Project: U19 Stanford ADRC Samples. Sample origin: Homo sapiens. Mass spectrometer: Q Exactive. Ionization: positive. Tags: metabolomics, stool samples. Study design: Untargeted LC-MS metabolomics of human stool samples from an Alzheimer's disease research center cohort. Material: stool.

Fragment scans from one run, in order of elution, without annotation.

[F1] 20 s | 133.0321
69.0702 (100), 86.0965 (999), 87.0998 (112)

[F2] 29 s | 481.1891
70.0653 (32), 72.0810 (30), 84.0808 (34), 86.0965 (49), 91.9305 (24), 116.0708 (28), 138.1355 (30), 362.9440 (36), 421.1680 (77), 446.9756 (31), 463.1775 (56), 481.1894 (999)

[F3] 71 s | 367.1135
50.9378 (50), 144.0811 (143), 152.8436 (51), 156.0808 (60), 188.0714 (193), 205.0964 (65), 229.0979 (95), 324.1068 (76), 349.1396 (76), 367.1137 (999)

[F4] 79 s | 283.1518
73.0287 (57), 87.0442 (51), 89.0598 (57), 95.0659 (30), 103.0390 (57), 111.0440 (38), 111.0918 (66), 116.0710 (51), 133.0861 (56), 137.0963 (36), 139.8270 (28), 164.9204 (34), 173.0634 (30), 188.8759 (33), 191.9614 (31), 193.1704 (50), 197.1289 (81), 235.1813 (29), 239.1491 (59), 265.1416 (42), 267.1709 (54), 283.1516 (999)

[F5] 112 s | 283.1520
54.0691 (16), 70.0654 (25), 73.0287 (29), 79.9227 (21), 87.0441 (30), 89.0597 (58), 99.0442 (42), 133.0866 (33), 167.0696 (25), 239.1491 (35), 241.0929 (32), 247.1326 (29), 265.1417 (54), 283.1519 (999)

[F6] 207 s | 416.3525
71.0494 (48), 72.0811 (56), 85.0288 (43), 93.0701 (60), 95.0857 (104), 99.0442 (68), 101.0599 (59), 103.0392 (105), 107.0858 (76), 109.1015 (61), 123.0807 (42), 127.0756 (43), 153.0911 (44), 168.1020 (44), 179.1071 (44), 209.1181 (41), 209.1289 (95), 290.1016 (52), 291.1075 (46), 292.1186 (117), 294.1375 (42), 416.3526 (999)

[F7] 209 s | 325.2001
71.0495 (208), 81.0701 (214), 83.0493 (174), 85.0650 (220), 93.0700 (163), 95.0856 (215), 99.0441 (209), 107.0856 (330), 109.0650 (262), 119.0858 (162), 123.0806 (336), 125.0964 (242), 133.1016 (254), 134.0966 (197), 151.1121 (165), 165.0910 (197), 183.1019 (329), 195.0398 (267), 209.1542 (231), 271.1700 (162), 291.1959 (236), 325.1986 (999)

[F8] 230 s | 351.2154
90.9767 (36), 91.8913 (33), 93.0699 (37), 95.0856 (52), 99.0441 (49), 107.0857 (27), 109.0651 (27), 109.1013 (45), 123.0804 (30), 125.0600 (32), 125.0962 (53), 133.1013 (35), 149.0961 (30), 159.1168 (28), 163.1119 (28), 167.1068 (34), 171.1171 (27), 209.1172 (38), 275.1646 (30), 315.1961 (29), 333.2043 (29), 351.2144 (999)

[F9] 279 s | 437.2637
53.0781 (44), 54.0308 (45), 67.0546 (59), 69.0702 (69), 79.0544 (57), 81.0701 (78), 89.0598 (70), 95.0856 (86), 115.0870 (63), 121.1014 (84), 128.1073 (93), 149.0960 (79), 152.9557 (56), 163.0968 (75), 186.8279 (61), 257.1209 (59), 307.1593 (64), 315.9658 (65), 357.3476 (61), 396.8672 (60), 437.2640 (999)

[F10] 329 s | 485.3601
53.9286 (41), 57.0704 (115), 70.0020 (45), 71.0859 (71), 77.1000 (54), 81.0701 (95), 89.0599 (69), 90.9769 (79), 91.8918 (74), 112.0280 (46), 137.0515 (45), 211.0960 (64), 263.1627 (61), 313.2729 (93), 357.1469 (128), 364.2061 (60), 396.3381 (51), 441.1015 (56), 485.3601 (999)
